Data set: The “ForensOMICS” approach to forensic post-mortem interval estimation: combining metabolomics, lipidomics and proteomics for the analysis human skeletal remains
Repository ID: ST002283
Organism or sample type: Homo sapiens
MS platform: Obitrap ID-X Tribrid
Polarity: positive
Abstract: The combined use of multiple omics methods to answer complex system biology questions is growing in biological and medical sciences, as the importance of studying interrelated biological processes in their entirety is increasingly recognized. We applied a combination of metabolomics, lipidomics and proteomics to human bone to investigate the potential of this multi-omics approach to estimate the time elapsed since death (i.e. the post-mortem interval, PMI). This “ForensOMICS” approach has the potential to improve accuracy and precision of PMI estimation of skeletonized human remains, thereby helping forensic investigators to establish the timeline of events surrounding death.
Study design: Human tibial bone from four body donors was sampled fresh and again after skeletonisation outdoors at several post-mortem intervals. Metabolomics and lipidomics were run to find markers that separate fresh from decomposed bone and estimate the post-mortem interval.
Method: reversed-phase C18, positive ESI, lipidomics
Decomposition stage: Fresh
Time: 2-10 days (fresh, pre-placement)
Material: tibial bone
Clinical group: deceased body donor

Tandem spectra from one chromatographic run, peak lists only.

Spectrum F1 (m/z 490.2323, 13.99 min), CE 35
[89.059 | 840; 91.057 | 624; 167.056 | 743; 212.091 | 667; 223.063 | 681; 242.179 | 633; 277.101 | 604; 355.070 | 1000; 401.206 | 703]

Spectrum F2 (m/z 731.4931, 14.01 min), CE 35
[89.060 | 1000; 93.868 | 711; 133.086 | 834; 369.344 | 703; 558.560 | 645; 565.313 | 741; 581.898 | 956]

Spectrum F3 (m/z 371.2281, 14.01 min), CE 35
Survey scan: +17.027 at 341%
[71.085 | 453; 89.060 | 397; 101.059 | 824; 110.070 | 292; 111.044 | 882; 129.054 | 904; 140.983 | 342; 147.065 | 619; 177.921 | 259; 254.877 | 308; 268.263 | 1000; 293.808 | 319; 344.418 | 317]

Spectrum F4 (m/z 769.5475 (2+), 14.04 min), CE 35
[131.070 | 98; 133.086 | 921; 173.460 | 1000; 177.112 | 481; 199.125 | 102; 221.138 | 224; 265.164 | 109; 297.314 | 134; 309.191 | 77; 341.342 | 141; 353.216 | 118; 355.793 | 78; 385.370 | 99; 761.531 | 127; 769.545 | 292; 872.544 | 102; 960.589 | 117; 1081.806 | 95; 1168.861 | 86; 1169.840 | 80; 1257.916 | 95; 1301.928 | 135]

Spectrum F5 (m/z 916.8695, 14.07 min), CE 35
[99.925 | 69; 109.101 | 94; 142.163 | 81; 206.146 | 99; 335.207 | 109; 406.803 | 128; 581.767 | 109; 589.556 | 378; 603.534 | 112; 617.586 | 1000; 631.561 | 111; 643.601 | 257; 645.620 | 139; 682.071 | 101; 727.501 | 125; 807.754 | 106]

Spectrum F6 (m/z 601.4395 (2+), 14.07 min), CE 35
[133.086 | 688; 134.089 | 142; 144.083 | 142; 144.909 | 142; 147.341 | 261; 147.352 | 271; 147.362 | 534; 147.372 | 291; 173.458 | 1000; 173.467 | 327; 191.460 | 167; 219.103 | 142; 227.980 | 142; 234.586 | 153; 241.055 | 151; 267.113 | 153; 280.270 | 161; 319.260 | 183; 585.444 | 218; 593.930 | 194; 609.329 | 209; 740.906 | 179]

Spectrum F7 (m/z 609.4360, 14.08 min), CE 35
[89.060 | 896; 128.146 | 910; 137.095 | 839; 151.985 | 1000]

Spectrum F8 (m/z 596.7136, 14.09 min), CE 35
[78.999 | 372; 89.059 | 1000; 115.891 | 341; 123.910 | 309; 133.086 | 693; 147.988 | 362; 177.112 | 561; 198.023 | 352; 295.128 | 339; 300.672 | 391; 353.043 | 362; 503.517 | 364; 594.967 | 516]

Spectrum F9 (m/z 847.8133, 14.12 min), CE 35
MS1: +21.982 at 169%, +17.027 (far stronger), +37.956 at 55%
[247.841 | 366; 318.297 | 402; 322.080 | 377; 364.078 | 354; 414.926 | 375; 438.748 | 493; 535.139 | 440; 547.474 | 447; 548.476 | 678; 549.488 | 809; 550.492 | 1000; 565.553 | 779; 573.489 | 467; 574.492 | 664; 575.503 | 567; 576.509 | 774; 591.568 | 909; 598.911 | 405; 602.521 | 563; 626.352 | 402; 659.341 | 404; 760.430 | 438]

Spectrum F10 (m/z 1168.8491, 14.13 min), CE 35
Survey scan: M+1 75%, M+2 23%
[133.862 | 576; 146.004 | 691; 165.851 | 669; 224.223 | 726; 247.135 | 878; 257.838 | 851; 291.082 | 799; 297.962 | 940; 628.555 | 893; 872.036 | 1000; 928.058 | 985]

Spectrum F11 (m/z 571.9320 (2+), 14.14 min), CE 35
[133.086 | 686; 134.089 | 314; 147.342 | 252; 147.352 | 281; 147.361 | 503; 147.371 | 217; 147.381 | 248; 173.454 | 215; 173.464 | 1000; 177.112 | 488; 221.138 | 306; 371.229 | 211; 372.234 | 167; 373.233 | 344; 406.337 | 182; 474.665 | 179; 555.432 | 315; 573.433 | 187; 573.505 | 272; 715.313 | 180; 764.069 | 182; 1024.264 | 183]

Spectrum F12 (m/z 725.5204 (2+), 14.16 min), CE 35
[127.820 | 53; 130.001 | 53; 133.086 | 404; 134.089 | 68; 142.022 | 55; 143.690 | 58; 150.748 | 55; 168.394 | 60; 173.460 | 1000; 177.112 | 140; 179.842 | 73; 185.820 | 68; 221.138 | 82; 280.940 | 76; 473.749 | 72; 548.604 | 78; 561.069 | 77; 727.027 | 111; 798.449 | 89; 1091.392 | 79]

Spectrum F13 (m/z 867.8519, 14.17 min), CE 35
[106.865 | 558; 142.147 | 689; 171.927 | 725; 176.914 | 699; 183.156 | 723; 194.877 | 702; 229.911 | 726; 233.056 | 695; 253.989 | 829; 280.159 | 725; 302.317 | 798; 351.912 | 824; 362.006 | 876; 567.562 | 867; 605.552 | 811; 764.141 | 919; 825.985 | 1000]

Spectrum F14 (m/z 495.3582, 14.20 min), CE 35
[89.059 | 1000; 133.086 | 352; 152.991 | 376; 283.924 | 403; 442.414 | 357; 446.380 | 444]

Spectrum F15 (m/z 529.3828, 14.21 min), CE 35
[71.887 | 281; 89.059 | 1000; 239.770 | 309; 436.426 | 283; 452.141 | 350]

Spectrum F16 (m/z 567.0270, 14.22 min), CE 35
[73.028 | 400; 85.938 | 382; 89.060 | 1000; 133.086 | 480; 135.058 | 372; 180.082 | 388; 334.180 | 451; 450.064 | 395]

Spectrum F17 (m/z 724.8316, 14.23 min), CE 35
[87.950 | 254; 89.060 | 1000; 133.087 | 765; 167.172 | 290; 256.854 | 280; 266.323 | 248; 283.054 | 274; 310.957 | 227; 345.758 | 323; 367.294 | 272; 623.216 | 281]

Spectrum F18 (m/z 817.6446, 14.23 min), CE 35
[99.010 | 388; 100.040 | 469; 133.095 | 589; 256.949 | 855; 395.175 | 896; 547.472 | 969; 601.515 | 1000]

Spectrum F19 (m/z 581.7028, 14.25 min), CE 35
[89.060 | 1000; 101.867 | 521; 108.133 | 440; 133.086 | 716; 280.263 | 502; 333.142 | 536; 343.158 | 682; 354.739 | 498; 388.129 | 638; 423.264 | 623; 445.090 | 573; 561.399 | 466]

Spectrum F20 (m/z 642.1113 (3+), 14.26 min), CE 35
[168.652 | 150; 173.459 | 1000; 177.111 | 245; 191.929 | 144; 218.924 | 141; 225.451 | 183; 227.327 | 154; 239.401 | 147; 241.216 | 315; 256.049 | 144; 265.353 | 148; 310.272 | 161; 404.705 | 160; 423.674 | 147; 448.985 | 141; 518.965 | 164; 536.617 | 193; 765.115 | 153; 840.483 | 167; 1796.225 | 168; 1915.469 | 185; 1918.739 | 247]

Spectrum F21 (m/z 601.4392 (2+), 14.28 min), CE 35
[133.086 | 511; 134.089 | 137; 173.455 | 315; 173.464 | 1000; 177.112 | 299; 178.115 | 128; 221.139 | 124; 227.965 | 109; 234.130 | 114; 237.482 | 110; 355.823 | 138; 357.205 | 110; 385.201 | 117; 417.258 | 148; 472.118 | 117; 603.414 | 125; 603.566 | 112; 734.744 | 132; 746.383 | 161; 760.441 | 176; 1125.039 | 131; 1190.586 | 128]

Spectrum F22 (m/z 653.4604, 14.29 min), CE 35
[89.059 | 1000; 121.865 | 799; 203.105 | 590; 203.164 | 535; 216.261 | 532; 259.169 | 671; 274.224 | 504; 449.354 | 598; 498.102 | 537; 635.479 | 583]

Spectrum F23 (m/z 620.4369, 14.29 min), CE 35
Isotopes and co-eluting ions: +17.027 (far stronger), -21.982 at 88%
[89.059 | 730; 133.086 | 648; 185.978 | 259; 277.216 | 692; 324.743 | 279; 491.283 | 331; 603.411 | 688; 620.439 | 1000]

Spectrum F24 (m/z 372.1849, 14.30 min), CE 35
[73.028 | 109; 78.881 | 60; 81.920 | 60; 94.984 | 59; 111.044 | 74; 133.085 | 76; 178.225 | 69; 195.218 | 63; 246.901 | 65; 279.872 | 67; 305.061 | 76; 354.053 | 66; 372.185 | 1000]

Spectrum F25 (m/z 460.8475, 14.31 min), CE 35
[68.073 | 352; 80.948 | 522; 89.060 | 1000; 90.968 | 315; 133.086 | 337; 223.746 | 323; 456.520 | 340]

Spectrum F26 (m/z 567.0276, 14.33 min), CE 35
[73.028 | 588; 78.049 | 546; 89.059 | 680; 99.907 | 508; 104.050 | 656; 120.030 | 543; 125.907 | 498; 133.086 | 1000; 261.007 | 606; 308.856 | 586; 334.313 | 677; 378.227 | 533; 419.118 | 594; 525.370 | 642; 561.915 | 600]

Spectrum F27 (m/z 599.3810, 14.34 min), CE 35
[87.044 | 584; 89.059 | 715; 112.904 | 547; 126.088 | 453; 133.086 | 1000; 165.900 | 462; 175.146 | 565; 223.771 | 454; 268.277 | 587; 350.151 | 464; 363.254 | 516; 376.810 | 509; 475.246 | 451]

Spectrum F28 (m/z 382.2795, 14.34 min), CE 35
[63.848 | 106; 65.196 | 102; 81.871 | 108; 83.201 | 108; 92.074 | 102; 113.157 | 107; 173.456 | 835; 173.465 | 1000; 216.727 | 128; 221.566 | 117; 286.079 | 98]

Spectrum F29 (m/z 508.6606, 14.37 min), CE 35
[71.085 | 565; 85.101 | 493; 89.059 | 1000; 133.086 | 388; 193.807 | 257; 421.403 | 262; 491.431 | 555]

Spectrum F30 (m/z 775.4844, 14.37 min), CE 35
[89.060 | 706; 103.922 | 471; 111.092 | 643; 112.095 | 545; 116.105 | 472; 180.042 | 614; 185.901 | 648; 218.750 | 681; 395.107 | 772; 463.651 | 765; 480.800 | 795; 678.076 | 1000]

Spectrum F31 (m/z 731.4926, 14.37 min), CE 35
[89.060 | 1000; 91.875 | 271; 133.086 | 567; 138.028 | 307; 462.063 | 331; 553.647 | 328; 731.496 | 627]

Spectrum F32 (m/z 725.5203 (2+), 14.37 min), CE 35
[129.080 | 76; 131.070 | 85; 133.086 | 643; 136.052 | 88; 143.385 | 95; 157.736 | 100; 169.527 | 101; 173.458 | 1000; 173.467 | 238; 177.112 | 262; 186.877 | 91; 203.759 | 121; 221.640 | 162; 222.636 | 89; 232.186 | 98; 318.050 | 109; 406.877 | 121]

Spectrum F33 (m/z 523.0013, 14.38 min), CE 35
[87.933 | 412; 89.060 | 1000; 90.001 | 430; 107.937 | 440; 133.086 | 863; 177.112 | 490; 185.976 | 453; 192.037 | 498; 338.045 | 544; 425.463 | 438; 461.202 | 477]

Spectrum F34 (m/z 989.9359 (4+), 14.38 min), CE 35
[168.083 | 57; 173.461 | 1000; 190.723 | 58; 200.329 | 64; 200.429 | 70; 201.311 | 55; 220.257 | 57; 241.625 | 69; 320.420 | 61; 871.153 | 71; 1040.551 | 66; 1065.801 | 74; 1251.014 | 75; 1289.509 | 85; 1632.599 | 75]

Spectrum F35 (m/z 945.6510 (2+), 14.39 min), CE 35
[173.463 | 1000; 198.339 | 131; 201.635 | 123; 207.595 | 132; 219.926 | 152; 264.551 | 144; 398.221 | 158; 480.544 | 182; 543.609 | 150; 547.201 | 147; 723.453 | 152; 734.501 | 168; 912.558 | 159; 1131.717 | 207]

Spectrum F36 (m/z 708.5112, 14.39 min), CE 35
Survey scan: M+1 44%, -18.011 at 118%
[89.060 | 875; 90.102 | 330; 133.086 | 733; 237.184 | 304; 258.760 | 309; 291.870 | 296; 336.827 | 353; 441.211 | 356; 496.274 | 629; 497.276 | 474; 523.188 | 318; 553.337 | 390; 609.399 | 418; 665.466 | 1000]

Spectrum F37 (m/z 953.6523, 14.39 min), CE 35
[123.835 | 591; 149.019 | 678; 185.930 | 793; 203.878 | 777; 227.120 | 793; 350.962 | 708; 365.033 | 1000; 469.083 | 755; 717.618 | 783; 790.507 | 853]

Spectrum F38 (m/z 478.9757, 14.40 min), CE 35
[89.059 | 852; 125.150 | 647; 133.086 | 1000; 138.138 | 621; 147.109 | 783; 182.190 | 562; 188.147 | 621; 220.027 | 600]

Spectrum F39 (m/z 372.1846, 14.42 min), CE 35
[73.028 | 103; 96.904 | 76; 102.036 | 72; 133.085 | 161; 243.127 | 84; 327.201 | 108; 362.856 | 87; 372.185 | 1000]

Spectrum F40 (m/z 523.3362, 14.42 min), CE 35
[87.044 | 676; 89.060 | 1000; 111.934 | 782; 133.086 | 920; 217.231 | 743; 240.028 | 706]

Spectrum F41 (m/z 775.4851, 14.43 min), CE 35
[89.059 | 531; 91.932 | 272; 92.042 | 255; 101.956 | 298; 108.927 | 317; 110.023 | 277; 111.091 | 1000; 133.086 | 389; 146.060 | 401; 169.843 | 370; 276.812 | 462; 313.138 | 446; 322.220 | 491; 472.979 | 554]

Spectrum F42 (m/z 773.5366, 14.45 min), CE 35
[89.059 | 113; 111.091 | 1000; 133.085 | 80; 690.877 | 71]

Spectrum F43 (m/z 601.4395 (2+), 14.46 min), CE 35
[112.352 | 47; 122.275 | 45; 128.308 | 43; 130.734 | 49; 133.086 | 280; 134.089 | 82; 136.861 | 49; 140.579 | 53; 146.114 | 50; 151.291 | 56; 162.570 | 54; 173.458 | 1000; 173.468 | 221; 177.112 | 165; 180.966 | 57; 312.660 | 59; 318.040 | 70; 416.257 | 75; 417.261 | 134; 424.670 | 68; 729.424 | 63; 876.047 | 80]

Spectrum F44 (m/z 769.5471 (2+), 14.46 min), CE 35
[131.070 | 51; 133.086 | 601; 173.461 | 1000; 177.112 | 230; 178.115 | 56; 188.835 | 57; 199.125 | 76; 207.574 | 53; 221.138 | 203; 262.001 | 57; 265.164 | 60; 327.201 | 81; 341.342 | 151; 341.365 | 56; 385.181 | 70; 385.367 | 75; 457.253 | 61; 769.554 | 71; 897.914 | 73; 979.008 | 70; 1082.249 | 83; 1300.930 | 79]

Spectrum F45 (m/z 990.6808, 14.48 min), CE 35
[101.914 | 458; 132.090 | 628; 137.020 | 721; 170.079 | 729; 264.709 | 736; 316.914 | 762; 573.465 | 821; 586.914 | 1000; 650.677 | 778; 790.593 | 773; 962.498 | 842]

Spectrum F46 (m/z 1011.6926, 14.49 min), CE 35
[103.128 | 442; 113.137 | 607; 123.009 | 573; 143.185 | 667; 148.959 | 571; 168.974 | 672; 181.984 | 727; 229.234 | 907; 452.551 | 820; 644.027 | 861; 777.939 | 924; 840.424 | 1000; 988.555 | 928]

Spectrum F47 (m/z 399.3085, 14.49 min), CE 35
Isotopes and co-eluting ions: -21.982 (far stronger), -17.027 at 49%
[80.948 | 130; 101.060 | 167; 145.043 | 128; 167.101 | 134; 218.885 | 133; 296.295 | 417; 331.080 | 135; 372.272 | 138; 399.308 | 1000]

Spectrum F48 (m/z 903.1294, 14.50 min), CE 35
[95.085 | 70; 101.979 | 26; 109.101 | 38; 114.847 | 31; 130.063 | 33; 131.070 | 38; 133.086 | 40; 167.181 | 31; 203.056 | 38; 265.252 | 54; 317.276 | 38; 329.661 | 43; 455.870 | 46; 463.842 | 42; 509.251 | 45; 528.271 | 49; 601.522 | 114; 603.534 | 1000; 604.535 | 89; 605.549 | 125]

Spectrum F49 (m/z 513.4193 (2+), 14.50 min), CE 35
[133.086 | 817; 134.089 | 163; 152.999 | 111; 173.458 | 1000; 173.467 | 253; 177.112 | 413; 177.340 | 104; 186.563 | 118; 188.321 | 103; 207.368 | 121; 210.252 | 114; 221.139 | 117; 236.744 | 109; 283.340 | 119; 306.756 | 117; 328.204 | 208; 329.205 | 174; 497.395 | 174; 550.592 | 148; 824.520 | 134; 866.684 | 151; 940.297 | 131]

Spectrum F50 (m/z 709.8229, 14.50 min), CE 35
[89.060 | 280; 133.087 | 308; 177.113 | 113; 261.719 | 87; 303.236 | 81; 303.259 | 82; 327.079 | 191; 328.082 | 145; 383.144 | 243; 384.148 | 362; 406.074 | 94; 439.207 | 296; 440.211 | 417; 495.270 | 469; 496.273 | 924; 500.380 | 83; 551.332 | 209; 552.335 | 522; 586.518 | 94; 607.393 | 158; 608.398 | 737; 664.462 | 1000]

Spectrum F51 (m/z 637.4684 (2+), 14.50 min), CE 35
[125.166 | 136; 130.419 | 151; 132.432 | 129; 133.086 | 330; 137.482 | 137; 139.818 | 131; 147.335 | 209; 147.345 | 249; 147.354 | 502; 147.364 | 368; 147.375 | 279; 170.976 | 135; 173.455 | 386; 173.464 | 1000; 460.860 | 174; 461.951 | 169; 639.411 | 185; 639.508 | 213; 639.662 | 390; 944.336 | 195; 1128.859 | 224; 1257.035 | 231]

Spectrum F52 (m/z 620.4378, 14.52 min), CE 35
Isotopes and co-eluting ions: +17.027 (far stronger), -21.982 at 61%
[86.891 | 199; 89.059 | 746; 109.892 | 258; 121.065 | 411; 133.086 | 408; 177.112 | 194; 202.758 | 204; 227.201 | 442; 233.189 | 346; 277.217 | 401; 421.701 | 216; 553.110 | 214; 603.410 | 298; 620.440 | 1000]

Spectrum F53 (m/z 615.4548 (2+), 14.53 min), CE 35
[133.085 | 491; 147.332 | 226; 147.341 | 318; 147.351 | 371; 147.361 | 680; 147.371 | 218; 173.456 | 642; 173.465 | 1000; 209.075 | 206; 223.120 | 200; 229.605 | 207; 243.412 | 237; 280.298 | 231; 291.538 | 212; 361.304 | 211; 374.349 | 214; 448.037 | 212; 598.167 | 257; 617.406 | 984; 617.580 | 685; 651.422 | 251; 1168.704 | 257]

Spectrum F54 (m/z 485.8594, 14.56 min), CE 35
[80.948 | 670; 89.060 | 957; 133.086 | 1000; 348.930 | 473]

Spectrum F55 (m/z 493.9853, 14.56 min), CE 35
[74.096 | 552; 88.003 | 527; 89.060 | 1000; 91.975 | 506; 91.983 | 537; 181.061 | 547; 275.343 | 578; 283.263 | 813; 404.945 | 532]

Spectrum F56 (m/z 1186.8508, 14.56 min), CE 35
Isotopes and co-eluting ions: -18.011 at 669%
[109.034 | 468; 112.983 | 552; 117.957 | 565; 148.997 | 788; 152.824 | 656; 167.974 | 765; 222.139 | 705; 279.110 | 733; 346.743 | 872; 364.767 | 1000; 730.002 | 998; 1096.401 | 948]

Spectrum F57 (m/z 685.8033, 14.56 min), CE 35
[89.060 | 1000; 125.132 | 350; 133.085 | 379; 226.056 | 309; 243.800 | 313; 334.291 | 402; 493.876 | 373; 494.960 | 397; 661.907 | 453; 668.536 | 398]

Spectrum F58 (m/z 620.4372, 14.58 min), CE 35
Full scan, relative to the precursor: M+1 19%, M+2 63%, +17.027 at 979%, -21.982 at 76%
[88.083 | 167; 89.059 | 497; 92.969 | 179; 127.876 | 152; 133.086 | 457; 147.080 | 188; 150.875 | 152; 212.901 | 162; 233.190 | 462; 277.217 | 308; 326.732 | 153; 491.286 | 208; 603.413 | 579; 620.441 | 1000]

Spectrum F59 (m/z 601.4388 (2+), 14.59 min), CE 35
[118.485 | 107; 133.086 | 641; 133.455 | 120; 134.089 | 165; 138.435 | 102; 149.294 | 103; 173.457 | 1000; 173.467 | 437; 177.112 | 216; 272.699 | 134; 300.664 | 122; 306.062 | 134; 318.422 | 141; 360.355 | 152; 416.256 | 196; 417.260 | 265; 603.551 | 153; 668.739 | 161; 743.759 | 141; 764.729 | 141; 1054.399 | 158; 1198.126 | 167]

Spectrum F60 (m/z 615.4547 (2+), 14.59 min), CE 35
[133.086 | 281; 142.106 | 93; 142.830 | 93; 144.037 | 99; 173.458 | 1000; 173.467 | 292; 175.843 | 103; 177.112 | 190; 180.456 | 110; 183.340 | 98; 203.667 | 134; 266.150 | 140; 307.248 | 125; 392.049 | 114; 416.154 | 112; 435.674 | 132; 464.778 | 115; 476.356 | 113; 617.410 | 546; 617.491 | 134; 617.582 | 427; 639.360 | 121]
